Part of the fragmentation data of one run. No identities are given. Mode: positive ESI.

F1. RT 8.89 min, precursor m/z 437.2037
133.1093; 21%
142.0918; 47%
159.1198; 28%
160.0959; 34%
161.1333; 21%
162.0797; 31%
333.2472; 31%
349.2106; 36%
361.3698; 19%
375.2534; 28%
376.2537; 19%
434.2697; 19%
435.2803; 94%
437.2022; 100%

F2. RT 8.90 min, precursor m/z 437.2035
120.0848; 20%
137.0621; 17%
142.0907; 39%
160.0996; 90%
175.1068; 23%
189.1685; 30%
245.2022; 17%
259.1346; 18%
265.1942; 17%
333.2462; 20%
375.2554; 36%
435.2769; 100%
435.3602; 18%
437.2010; 56%

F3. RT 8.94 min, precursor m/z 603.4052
107.0879; 19%
115.0234; 23%
122.0747; 98%
123.0784; 10%
132.0541; 17%
144.0527; 9%
265.1137; 19%
277.1495; 12%
283.1286; 36%
284.1261; 12%
349.2443; 13%
369.0962; 10%
601.3888; 11%
603.4057; 100%

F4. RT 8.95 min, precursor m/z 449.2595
135.1173; 15%
175.1143; 16%
177.0509; 15%
182.0591; 22%
195.0654; 58%
196.1401; 15%
295.1564; 16%
321.1726; 32%
329.2162; 17%
345.2556; 16%
363.1841; 28%
389.2373; 94%
390.2411; 25%
449.2600; 100%

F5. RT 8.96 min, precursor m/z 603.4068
115.0275; 10%
122.0739; 100%
123.0797; 10%
132.0541; 9%
133.1052; 12%
178.0896; 10%
265.1247; 12%
283.1285; 29%
284.1365; 16%
321.2411; 9%
601.3660; 9%
601.4023; 15%
601.4153; 10%
603.4062; 75%

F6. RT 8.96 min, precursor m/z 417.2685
107.0907; 15%
119.0879; 100%
120.0914; 19%
133.0381; 13%
133.0708; 18%
149.0975; 18%
174.1103; 13%
177.1002; 19%
200.0813; 13%
315.2322; 24%
357.2429; 20%
384.3472; 13%
401.2260; 13%
417.2717; 74%

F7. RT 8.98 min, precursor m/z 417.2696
105.0700; 19%
116.0770; 20%
119.0905; 93%
128.1111; 16%
133.0685; 29%
135.0809; 32%
163.0753; 15%
237.2195; 18%
249.1429; 15%
257.2302; 19%
275.1096; 15%
357.2532; 19%
359.2484; 22%
417.2699; 100%

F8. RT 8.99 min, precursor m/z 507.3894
114.0957; 26%
135.1173; 9%
143.1176; 9%
152.0636; 13%
160.0981; 10%
163.1446; 9%
165.0584; 9%
185.1348; 21%
189.1246; 15%
231.1391; 100%
304.3016; 16%
331.2002; 10%
350.3124; 33%
364.3163; 11%

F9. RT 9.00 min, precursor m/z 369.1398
133.1039; 9%
137.0597; 10%
145.0325; 77%
146.0352; 12%
149.0617; 17%
151.0794; 12%
161.0630; 36%
177.0575; 100%
178.0617; 15%
204.0863; 9%
219.0685; 14%
225.0914; 10%
253.0907; 26%
285.1153; 38%

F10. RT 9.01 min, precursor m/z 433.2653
98.9874; 16%
107.0887; 33%
120.0836; 14%
145.1053; 15%
154.9475; 15%
313.2012; 17%
330.2136; 21%
331.2290; 21%
353.2101; 15%
357.2452; 19%
371.2289; 15%
417.3155; 14%
431.2510; 64%
433.2646; 100%

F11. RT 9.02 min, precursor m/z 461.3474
109.1034; 4%
119.0842; 7%
141.0687; 66%
149.1014; 5%
151.0820; 4%
162.0239; 4%
165.0939; 8%
175.1491; 4%
195.0115; 4%
219.0992; 4%
301.2576; 5%
302.9752; 4%
459.3307; 8%
461.3463; 100%

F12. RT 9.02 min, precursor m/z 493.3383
103.0398; 27%
114.0951; 20%
116.0427; 17%
139.0530; 58%
184.0783; 100%
195.0083; 19%
203.1768; 17%
217.1218; 30%
277.2572; 21%
313.2798; 16%
341.1754; 19%
393.3137; 27%
435.2852; 19%
493.3368; 41%

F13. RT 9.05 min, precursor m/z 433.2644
159.1221; 8%
173.1334; 5%
212.1010; 6%
229.1690; 5%
295.1573; 5%
329.2153; 8%
331.2316; 20%
333.2438; 5%
355.2283; 10%
371.2162; 6%
373.2383; 16%
375.2552; 4%
431.2490; 14%
433.2651; 100%

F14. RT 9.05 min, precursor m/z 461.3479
107.0866; 6%
141.0689; 83%
142.0697; 10%
149.0998; 8%
165.0935; 23%
177.1680; 8%
189.1328; 7%
191.9920; 6%
193.1312; 6%
197.0933; 8%
201.1700; 7%
205.1240; 7%
440.3566; 7%
461.3474; 100%

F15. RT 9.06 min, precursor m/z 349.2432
51.8942; 10%
98.9795; 10%
119.0880; 15%
131.0942; 12%
133.1034; 8%
157.1325; 8%
161.0587; 8%
172.1162; 11%
267.1667; 9%
289.2236; 11%
305.1727; 8%
306.1837; 8%
347.2211; 23%
349.2427; 100%

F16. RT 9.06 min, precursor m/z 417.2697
95.0880; 9%
107.0904; 6%
119.0893; 14%
133.0677; 6%
145.0654; 6%
255.2352; 6%
315.2339; 9%
325.2131; 6%
339.2336; 7%
349.2422; 6%
357.2457; 33%
358.2452; 11%
359.2533; 9%
417.2696; 100%

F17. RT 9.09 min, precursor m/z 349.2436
97.0716; 7%
109.1020; 10%
148.0836; 7%
162.0995; 6%
172.1169; 12%
184.1081; 6%
214.1319; 6%
249.1542; 9%
271.0858; 6%
326.7516; 7%
331.2646; 8%
332.9792; 6%
347.2236; 28%
349.2421; 100%

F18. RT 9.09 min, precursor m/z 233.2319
91.0574; 48%
93.0743; 28%
95.0883; 52%
105.0725; 21%
107.0883; 27%
109.1047; 19%
121.1048; 77%
122.1080; 16%
122.9784; 21%
135.0890; 16%
135.1210; 100%
146.9936; 17%
149.1328; 23%
233.2305; 19%

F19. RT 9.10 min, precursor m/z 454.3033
109.1057; 6%
123.0843; 3%
130.0531; 4%
133.1086; 3%
155.0144; 7%
173.0273; 4%
176.0595; 8%
216.0694; 4%
239.2431; 6%
282.2854; 14%
283.2890; 9%
313.2800; 100%
314.2835; 23%
315.2877; 5%

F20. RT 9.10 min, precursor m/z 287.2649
91.0574; 14%
93.0733; 33%
95.0888; 85%
97.1040; 13%
107.0899; 30%
109.1042; 81%
121.1045; 57%
122.1104; 12%
123.1208; 18%
135.1209; 100%
137.1364; 14%
149.1350; 34%
154.9473; 12%
268.3058; 23%

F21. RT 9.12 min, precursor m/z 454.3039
116.0371; 9%
123.1255; 11%
142.0260; 10%
149.1415; 8%
155.0155; 8%
173.0265; 9%
176.0600; 9%
181.0959; 13%
282.2850; 32%
313.2794; 100%
314.2867; 27%
315.2896; 13%
352.3273; 9%
393.2350; 9%

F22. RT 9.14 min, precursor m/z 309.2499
91.0573; 40%
93.0730; 29%
94.0750; 13%
95.0889; 100%
105.0728; 53%
107.0893; 77%
109.1050; 64%
119.0881; 26%
121.1044; 56%
123.1199; 14%
133.1053; 29%
135.1216; 31%
147.1209; 15%
149.1368; 22%

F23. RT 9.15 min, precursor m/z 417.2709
113.0624; 5%
119.0899; 4%
125.0235; 4%
135.1199; 3%
145.0145; 3%
145.1062; 3%
167.0983; 3%
186.9770; 3%
315.2355; 23%
315.2846; 3%
316.2375; 3%
357.2456; 7%
399.2559; 3%
417.2706; 100%

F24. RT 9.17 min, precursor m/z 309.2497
91.0572; 54%
93.0735; 33%
95.0889; 100%
105.0725; 65%
107.0890; 55%
109.1047; 54%
119.0887; 21%
121.1055; 61%
123.1220; 17%
133.1040; 26%
135.1209; 28%
147.1218; 15%
149.1356; 23%
175.1524; 14%

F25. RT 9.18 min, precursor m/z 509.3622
98.9789; 23%
114.0942; 50%
132.0701; 16%
183.1087; 18%
189.1261; 20%
192.1125; 40%
201.1181; 34%
231.1387; 100%
234.1209; 15%
265.1530; 15%
307.1662; 39%
346.2376; 28%
346.7348; 18%
365.2070; 25%

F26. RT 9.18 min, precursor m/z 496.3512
104.1101; 18%
125.0030; 7%
166.0678; 4%
184.0778; 100%
185.0805; 6%
186.0800; 3%
258.1131; 3%
313.2814; 7%
314.2833; 2%
478.3391; 4%
496.3514; 16%

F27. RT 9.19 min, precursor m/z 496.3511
104.1100; 23%
125.0037; 8%
166.0670; 2%
184.0775; 100%
185.0814; 7%
258.1158; 3%
313.2821; 4%
478.3391; 5%
496.3517; 13%

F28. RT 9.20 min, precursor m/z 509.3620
98.9780; 16%
114.0951; 47%
118.0899; 15%
143.1195; 17%
185.1345; 23%
189.1280; 18%
192.1145; 26%
231.1400; 100%
305.1853; 18%
307.1626; 19%
346.2320; 16%
364.3265; 18%
365.2082; 18%
392.3619; 19%

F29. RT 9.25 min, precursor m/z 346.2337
95.0854; 34%
98.9793; 100%
109.1104; 25%
116.9891; 36%
121.1052; 26%
145.1064; 22%
161.1347; 21%
171.1085; 24%
183.1094; 23%
287.1677; 19%
305.1845; 42%
306.1901; 19%
307.1599; 32%
323.1916; 25%

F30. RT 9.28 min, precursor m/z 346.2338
91.0574; 35%
93.0762; 34%
95.0883; 40%
98.9768; 100%
120.0881; 30%
149.1336; 35%
171.1030; 60%
180.1086; 46%
201.1184; 34%
247.1406; 36%
303.2075; 26%
305.1884; 51%
323.2016; 26%
325.1839; 33%

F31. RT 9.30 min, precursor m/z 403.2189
113.0624; 9%
117.0702; 10%
131.0541; 14%
133.0688; 9%
137.0627; 100%
151.0777; 10%
163.0788; 35%
164.0795; 11%
177.0966; 28%
191.1104; 10%
261.1885; 28%
283.1716; 10%
343.1941; 32%
403.2185; 80%

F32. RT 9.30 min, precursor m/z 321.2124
103.0577; 11%
107.0549; 3%
117.0716; 6%
122.0391; 6%
131.0524; 20%
131.0878; 3%
137.0631; 100%
138.0664; 11%
145.0693; 10%
151.1173; 6%
163.0783; 32%
164.0817; 4%
177.0960; 10%
261.1939; 4%

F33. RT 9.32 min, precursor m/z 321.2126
103.0580; 10%
117.0730; 4%
119.0880; 6%
122.0398; 6%
131.0520; 23%
132.0549; 4%
137.0632; 100%
138.0662; 11%
145.0670; 9%
151.1165; 8%
163.0789; 36%
164.0805; 6%
177.0943; 7%
191.1121; 4%

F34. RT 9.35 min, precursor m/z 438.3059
122.0387; 7%
133.1055; 7%
155.0119; 11%
160.1011; 10%
162.0807; 10%
177.0947; 7%
266.2884; 100%
267.1688; 7%
267.2926; 20%
284.3001; 39%
364.2674; 8%
365.2681; 8%
420.2942; 7%
438.3074; 30%

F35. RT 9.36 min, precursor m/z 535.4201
114.0937; 100%
115.0989; 9%
132.1048; 8%
160.1003; 40%
195.0724; 10%
213.1629; 14%
217.1564; 15%
257.1557; 17%
259.1701; 98%
260.1742; 13%
261.1525; 9%
293.2161; 11%
349.2457; 9%
390.3373; 8%

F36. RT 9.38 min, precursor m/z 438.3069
114.0950; 12%
137.0626; 9%
143.0889; 7%
144.0678; 7%
155.0119; 18%
160.1036; 12%
163.0774; 9%
265.2071; 6%
266.2892; 100%
267.2931; 19%
284.3006; 32%
364.2675; 10%
420.2979; 13%
438.3057; 20%

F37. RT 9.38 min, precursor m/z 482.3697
104.1101; 88%
123.1230; 8%
125.0027; 31%
165.0960; 36%
166.0659; 9%
177.0047; 8%
184.0769; 100%
205.1235; 8%
308.2984; 16%
309.3059; 7%
339.2966; 10%
349.2401; 7%
359.1884; 7%
482.3710; 39%

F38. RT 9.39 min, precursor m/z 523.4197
104.1107; 18%
125.0039; 9%
128.1096; 40%
129.1126; 6%
132.0683; 6%
132.1028; 5%
184.0776; 100%
185.0827; 9%
203.1433; 5%
245.1548; 38%
246.1575; 7%
273.1829; 7%
339.2971; 12%
406.3770; 10%

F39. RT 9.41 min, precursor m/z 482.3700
98.9790; 16%
104.1103; 89%
105.1129; 22%
125.0019; 45%
165.0936; 60%
166.0673; 14%
184.0780; 100%
185.0783; 17%
240.1076; 11%
264.2732; 14%
311.1664; 14%
339.2946; 16%
480.3484; 12%
482.3750; 39%

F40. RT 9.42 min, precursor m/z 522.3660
104.1111; 14%
125.0045; 7%
128.1113; 17%
132.0663; 4%
165.0929; 3%
166.0676; 3%
184.0773; 100%
185.0813; 7%
199.1505; 3%
203.1414; 7%
245.1546; 22%
339.2948; 8%
504.3558; 6%
522.3645; 22%

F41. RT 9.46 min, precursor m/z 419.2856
132.9624; 3%
133.1024; 2%
137.0642; 2%
179.0495; 2%
201.1716; 2%
300.3062; 2%
315.2350; 3%
317.2508; 9%
339.2383; 3%
341.2516; 3%
359.2612; 12%
360.2678; 3%
417.2678; 13%
419.2854; 100%

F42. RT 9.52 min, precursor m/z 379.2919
95.0886; 89%
105.0729; 66%
107.0887; 47%
109.1042; 60%
113.0632; 58%
119.0889; 50%
121.1039; 67%
131.0884; 100%
133.1038; 63%
135.1201; 61%
137.1351; 51%
145.1028; 55%
189.1672; 48%
301.2579; 61%

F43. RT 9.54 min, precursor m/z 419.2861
109.1059; 1%
125.0231; 2%
132.0882; 1%
137.0611; 1%
149.1353; 1%
177.0901; 1%
317.2495; 9%
321.2792; 1%
341.2490; 2%
357.2222; 1%
359.2641; 10%
401.2724; 2%
417.2686; 4%
419.2853; 100%

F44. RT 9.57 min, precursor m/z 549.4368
114.0931; 62%
115.0975; 14%
128.1103; 89%
160.1011; 16%
174.1171; 16%
227.1422; 9%
227.1818; 24%
231.1737; 10%
273.1867; 100%
273.2367; 13%
274.1873; 22%
337.1776; 9%
375.2299; 14%
406.3702; 9%

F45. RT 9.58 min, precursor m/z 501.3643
123.0447; 24%
133.0724; 11%
165.0582; 16%
165.0921; 13%
178.0898; 17%
224.0980; 25%
225.1093; 22%
228.0599; 11%
229.0546; 11%
342.2789; 12%
345.2037; 13%
444.2526; 11%
499.3897; 16%
501.3649; 100%

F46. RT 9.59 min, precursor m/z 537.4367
114.0936; 76%
128.1100; 11%
140.0712; 7%
160.0995; 22%
161.1066; 5%
213.1627; 12%
217.1597; 22%
257.1583; 9%
259.1700; 100%
260.1741; 12%
261.1502; 9%
320.2994; 5%
392.3570; 19%
537.4395; 5%

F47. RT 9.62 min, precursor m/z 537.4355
114.0942; 82%
128.1102; 14%
132.1043; 12%
140.0708; 19%
160.0994; 40%
187.1150; 13%
213.1631; 19%
217.1562; 26%
229.1633; 13%
259.1681; 100%
260.1743; 26%
261.1470; 13%
267.1945; 12%
392.3614; 17%

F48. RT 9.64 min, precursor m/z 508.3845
104.1100; 65%
105.1115; 7%
114.0940; 11%
125.0015; 20%
128.0753; 8%
160.0959; 7%
181.0263; 8%
184.0765; 100%
185.0792; 11%
231.1375; 13%
259.1710; 11%
407.3320; 12%
505.3398; 7%
508.3843; 29%

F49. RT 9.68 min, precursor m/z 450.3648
95.0528; 5%
128.1096; 38%
132.0720; 5%
143.0410; 7%
146.1230; 9%
174.1163; 100%
175.1183; 16%
199.1913; 6%
255.2130; 8%
280.2995; 14%
282.1426; 5%
319.0955; 6%
363.1541; 6%
391.2548; 12%

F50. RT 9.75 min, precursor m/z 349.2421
108.0525; 9%
117.0726; 23%
123.1280; 11%
129.9948; 9%
131.0495; 9%
137.0646; 100%
145.0669; 21%
153.1266; 9%
177.0942; 18%
179.0669; 11%
189.1700; 13%
319.2005; 10%
347.2250; 10%
349.2383; 36%

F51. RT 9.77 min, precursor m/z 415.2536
107.0868; 17%
119.0876; 27%
133.1068; 35%
137.0626; 22%
147.1182; 17%
157.1024; 24%
161.1332; 19%
187.1486; 27%
293.1783; 20%
313.2188; 37%
315.2350; 100%
339.2339; 53%
357.2439; 59%
415.2532; 91%

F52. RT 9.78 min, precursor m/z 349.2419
94.0441; 14%
133.1037; 16%
135.1200; 14%
137.0624; 100%
137.0909; 18%
145.0677; 21%
153.0504; 16%
177.0911; 22%
183.0560; 14%
185.1057; 14%
222.0334; 15%
254.0738; 14%
327.1930; 23%
349.2448; 55%

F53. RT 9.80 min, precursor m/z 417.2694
125.0217; 3%
135.1192; 5%
147.1195; 4%
161.1371; 4%
313.2176; 4%
315.2340; 15%
316.2383; 4%
317.2432; 4%
339.2347; 7%
357.2477; 9%
358.2485; 4%
359.2715; 6%
415.2502; 7%
417.2687; 100%

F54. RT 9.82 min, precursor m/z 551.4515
114.0942; 47%
128.1105; 60%
132.0999; 12%
160.0992; 22%
174.1141; 10%
231.1739; 24%
232.1832; 7%
273.1855; 100%
274.1898; 17%
304.2781; 7%
392.3597; 14%
393.3562; 9%
406.3696; 15%
551.4445; 7%

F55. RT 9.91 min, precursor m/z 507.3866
104.1091; 38%
132.1036; 50%
143.1207; 27%
184.0785; 27%
185.1317; 28%
189.1251; 19%
231.1386; 100%
232.1395; 25%
248.2428; 22%
361.3235; 17%
407.3335; 58%
408.3415; 37%
449.3402; 19%
507.3858; 25%

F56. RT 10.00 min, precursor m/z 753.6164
135.1194; 8%
149.1353; 14%
163.1505; 13%
177.1673; 9%
195.1406; 13%
209.1571; 9%
223.1725; 8%
249.1891; 12%
263.2063; 9%
323.2793; 13%
341.2887; 19%
342.2943; 6%
359.3008; 100%
360.3036; 23%

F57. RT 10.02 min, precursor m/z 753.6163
135.1183; 10%
149.1359; 16%
163.1504; 15%
195.1417; 18%
205.1641; 7%
209.1573; 9%
223.1732; 12%
235.1727; 8%
249.1883; 14%
263.2035; 10%
323.2779; 13%
341.2894; 17%
359.3005; 100%
360.3032; 22%

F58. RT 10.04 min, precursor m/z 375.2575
107.0888; 13%
109.1099; 11%
121.1024; 18%
133.0874; 10%
135.0876; 13%
135.1183; 10%
147.1395; 10%
149.1045; 12%
159.1171; 14%
205.1236; 10%
215.1534; 10%
317.2536; 15%
373.2532; 10%
375.2591; 100%

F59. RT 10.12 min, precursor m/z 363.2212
57.9232; 7%
104.0790; 7%
131.0884; 10%
134.1083; 9%
135.1208; 8%
136.1240; 9%
143.0505; 7%
147.1231; 13%
149.1286; 7%
196.1518; 7%
259.8598; 7%
288.0800; 7%
361.2784; 8%
363.2200; 100%

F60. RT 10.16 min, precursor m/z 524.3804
104.1097; 25%
105.1129; 3%
125.0024; 7%
155.0142; 6%
166.0629; 3%
184.0766; 100%
185.0801; 6%
186.0826; 2%
258.1131; 2%
341.3108; 19%
342.3138; 4%
506.3696; 3%
507.3736; 3%
524.3798; 19%

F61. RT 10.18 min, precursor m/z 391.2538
93.0731; 2%
109.1316; 2%
149.1375; 3%
151.0819; 2%
155.0733; 2%
199.1017; 4%
223.0722; 2%
225.0496; 3%
331.2298; 13%
332.2311; 2%
357.2954; 2%
389.2902; 2%
389.3640; 2%
391.2525; 100%

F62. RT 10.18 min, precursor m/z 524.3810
104.1098; 17%
105.1157; 2%
125.0034; 6%
155.0135; 3%
163.0208; 3%
184.0771; 100%
185.0788; 10%
258.1119; 3%
341.3109; 34%
342.3132; 7%
354.3028; 3%
421.2711; 3%
506.3702; 6%
524.3792; 16%

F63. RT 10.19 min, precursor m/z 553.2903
114.0959; 3%
314.1686; 2%
409.2420; 3%
451.2283; 3%
453.2697; 3%
465.2370; 3%
481.2685; 6%
509.2661; 9%
510.2657; 5%
525.2955; 10%
526.2935; 5%
535.2892; 3%
551.3663; 21%
553.2899; 100%

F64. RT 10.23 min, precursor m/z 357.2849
105.0736; 34%
109.1062; 38%
121.1041; 50%
133.1054; 40%
135.0468; 32%
135.1203; 94%
137.0628; 49%
147.1190; 76%
149.1358; 100%
160.1025; 41%
161.1367; 33%
163.1504; 61%
187.1552; 32%
231.1777; 43%

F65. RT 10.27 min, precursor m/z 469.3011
98.9873; 26%
105.0737; 6%
140.0685; 8%
155.0135; 100%
167.9882; 11%
173.0225; 8%
177.1109; 8%
210.0104; 6%
229.0534; 6%
321.1154; 6%
429.2148; 6%
446.2227; 6%
447.2273; 6%
466.3092; 6%

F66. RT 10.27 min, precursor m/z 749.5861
147.1205; 16%
149.1405; 18%
339.2750; 35%
340.2829; 20%
351.2556; 29%
352.2643; 20%
357.2855; 100%
358.2875; 29%
359.2950; 17%
375.2982; 40%
418.2777; 18%
419.2815; 60%
420.2872; 18%
421.2891; 20%

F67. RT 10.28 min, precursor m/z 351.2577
93.0675; 6%
98.9788; 14%
123.0836; 8%
131.9782; 7%
135.9004; 7%
161.1422; 6%
165.1299; 9%
193.1167; 7%
198.0118; 7%
202.1251; 6%
289.2547; 8%
325.2059; 9%
335.2575; 8%
351.2571; 100%

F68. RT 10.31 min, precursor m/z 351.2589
97.0633; 7%
107.0863; 13%
109.0687; 12%
111.0503; 7%
114.9912; 7%
123.1283; 7%
131.0902; 11%
142.1035; 8%
158.9963; 9%
179.1458; 12%
180.1573; 7%
289.2522; 14%
335.2556; 8%
351.2557; 100%

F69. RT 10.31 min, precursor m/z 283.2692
93.0725; 28%
95.0885; 37%
97.0677; 39%
97.1039; 29%
107.0883; 88%
109.1041; 29%
121.1043; 87%
135.1201; 100%
139.1140; 37%
149.1352; 77%
153.1307; 29%
163.1515; 64%
177.1670; 29%
247.2457; 27%

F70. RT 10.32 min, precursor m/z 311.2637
91.0568; 17%
93.0733; 28%
95.0884; 100%
107.0892; 32%
109.1033; 62%
110.1067; 21%
121.1035; 35%
122.1082; 13%
123.1191; 11%
135.1190; 24%
136.1264; 10%
137.0569; 9%
149.1350; 22%
151.1512; 11%

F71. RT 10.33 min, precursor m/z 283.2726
93.0725; 39%
95.0886; 46%
97.0679; 38%
97.1042; 29%
107.0884; 100%
109.1043; 49%
111.0836; 33%
121.1038; 96%
135.1201; 93%
139.1154; 32%
149.1358; 87%
163.1515; 54%
177.1673; 35%
191.1844; 23%

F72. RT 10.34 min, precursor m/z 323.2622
95.0883; 28%
107.0877; 54%
109.1054; 34%
121.1044; 52%
135.1203; 100%
139.1153; 37%
149.1356; 33%
153.1305; 44%
163.1513; 48%
177.1663; 31%
191.1789; 38%
247.2460; 39%
265.2568; 31%
323.2626; 36%

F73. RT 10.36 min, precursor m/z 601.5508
135.1200; 17%
139.1150; 15%
149.1356; 18%
153.1307; 16%
163.1516; 16%
167.1464; 15%
181.1622; 14%
195.1782; 12%
247.2472; 67%
248.2502; 12%
265.2584; 100%
266.2610; 18%
283.2698; 96%
284.2719; 18%

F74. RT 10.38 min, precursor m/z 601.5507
135.1200; 15%
139.1150; 14%
149.1357; 17%
153.1308; 16%
163.1516; 16%
167.1465; 15%
177.1672; 11%
181.1623; 13%
195.1779; 11%
247.2469; 62%
265.2584; 94%
266.2612; 15%
283.2696; 100%
284.2719; 17%

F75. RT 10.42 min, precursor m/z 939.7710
339.2265; 18%
340.2291; 4%
357.2378; 35%
358.2418; 8%
375.2481; 15%
376.2511; 3%
639.4990; 100%
640.5009; 38%
641.5026; 11%

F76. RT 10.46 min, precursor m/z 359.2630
135.1184; 17%
137.0635; 24%
163.1131; 15%
163.1502; 12%
213.0768; 12%
227.0934; 14%
265.2547; 13%
273.1427; 12%
301.1730; 16%
310.3472; 13%
321.2173; 12%
339.2273; 16%
357.3325; 14%
359.2623; 100%

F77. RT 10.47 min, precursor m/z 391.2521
95.0491; 12%
95.1109; 13%
107.0895; 11%
137.1403; 12%
138.0921; 14%
141.0320; 12%
165.1376; 12%
218.1667; 12%
261.7536; 14%
267.2103; 11%
331.2283; 30%
371.2621; 20%
389.2595; 14%
391.2545; 100%

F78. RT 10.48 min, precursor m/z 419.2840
95.0881; 8%
137.0620; 100%
138.0680; 17%
149.0938; 7%
165.0933; 17%
177.0935; 9%
178.0945; 8%
205.1236; 10%
207.1057; 14%
358.3038; 8%
359.2719; 9%
360.2563; 7%
417.2654; 7%
419.2834; 69%

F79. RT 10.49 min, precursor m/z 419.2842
121.0705; 8%
137.0618; 86%
138.0666; 8%
161.1356; 9%
165.0916; 11%
175.0781; 8%
177.0936; 20%
203.1138; 12%
231.1443; 8%
321.2074; 11%
339.2301; 13%
375.2491; 8%
416.2752; 9%
419.2842; 100%

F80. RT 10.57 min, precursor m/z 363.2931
121.1045; 14%
150.1436; 13%
188.1326; 12%
280.3218; 12%
303.2066; 23%
321.2115; 24%
322.2201; 14%
323.2483; 13%
323.2567; 22%
333.2510; 13%
339.2247; 36%
361.2389; 91%
361.3108; 15%
363.2938; 100%

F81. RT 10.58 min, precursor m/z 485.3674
134.0985; 8%
144.0833; 16%
162.0933; 13%
176.0794; 5%
208.0998; 14%
209.1038; 6%
231.1377; 5%
263.2055; 6%
313.2763; 8%
321.2169; 6%
321.2810; 26%
322.2831; 9%
357.2367; 7%
485.3667; 100%

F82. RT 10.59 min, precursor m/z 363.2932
110.9767; 11%
149.1356; 13%
248.2498; 13%
265.2606; 14%
269.3020; 13%
303.1950; 12%
321.2154; 29%
322.2211; 29%
333.2461; 11%
339.2274; 12%
343.2325; 11%
360.7934; 11%
361.2387; 100%
363.2923; 64%

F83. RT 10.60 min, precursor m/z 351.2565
105.0768; 17%
107.0871; 20%
109.0686; 16%
123.0816; 43%
149.0991; 15%
151.1146; 22%
179.1451; 100%
180.1470; 17%
289.2621; 13%
293.2135; 35%
331.2688; 12%
349.2390; 24%
349.2807; 47%
351.2570; 45%

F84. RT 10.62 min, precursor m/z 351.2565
123.0830; 47%
135.0858; 15%
147.1212; 20%
148.1202; 18%
151.1168; 30%
179.1441; 100%
180.1518; 23%
289.2088; 15%
293.2130; 33%
331.2629; 18%
339.2219; 16%
349.2404; 21%
349.2794; 66%
351.2552; 60%

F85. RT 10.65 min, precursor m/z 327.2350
79.0357; 6%
93.0778; 7%
107.0879; 14%
111.0815; 6%
127.9582; 6%
135.1192; 9%
151.1402; 6%
176.0664; 6%
182.1690; 6%
191.1823; 7%
209.1224; 6%
259.0941; 6%
292.2036; 6%
327.2353; 100%

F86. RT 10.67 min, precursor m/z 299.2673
95.0887; 39%
105.0735; 19%
107.0885; 31%
109.1044; 43%
119.0890; 17%
123.1194; 41%
133.1039; 25%
141.1305; 100%
147.1202; 26%
161.1353; 20%
169.1616; 16%
235.2471; 17%
245.2300; 19%
253.2576; 20%

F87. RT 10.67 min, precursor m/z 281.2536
91.0572; 32%
95.0886; 69%
97.0676; 39%
105.0714; 38%
107.0884; 100%
109.1046; 52%
119.0869; 41%
121.1035; 63%
123.1197; 45%
135.1189; 63%
141.1294; 35%
147.1202; 39%
149.1345; 86%
163.1534; 36%

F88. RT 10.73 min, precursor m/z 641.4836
121.1034; 8%
133.1034; 8%
135.1192; 12%
141.1301; 25%
245.2299; 14%
253.2567; 19%
263.2414; 20%
281.2512; 34%
287.2768; 9%
299.2629; 100%
300.2652; 18%
323.2998; 16%
343.2273; 46%
344.2315; 12%

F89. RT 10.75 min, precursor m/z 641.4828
121.1034; 10%
123.1194; 11%
135.1192; 9%
141.1307; 19%
245.2303; 20%
253.2560; 16%
263.2405; 22%
281.2512; 42%
287.2768; 12%
299.2625; 100%
300.2651; 23%
323.2980; 23%
343.2271; 45%
344.2307; 12%

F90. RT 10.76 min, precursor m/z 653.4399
215.0599; 14%
271.0876; 17%
321.2442; 53%
353.1830; 35%
355.1835; 22%
359.2588; 17%
370.1966; 19%
371.1938; 100%
372.1974; 29%
373.1938; 48%
374.1984; 11%
375.1895; 22%
651.4401; 11%
653.4396; 14%

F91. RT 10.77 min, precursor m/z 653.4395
215.0618; 23%
271.0879; 19%
321.2451; 73%
353.1821; 43%
355.1839; 31%
359.2609; 17%
370.1966; 15%
371.1939; 100%
372.1972; 15%
373.1948; 56%
374.1931; 17%
375.1904; 22%
651.4357; 15%
653.4428; 22%

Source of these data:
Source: Homo sapiens
Acquired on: maXis
Study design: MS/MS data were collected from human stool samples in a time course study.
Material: stool
Method: maXis instrument, MS/MS
Project: Human Stool Study from Human Stool
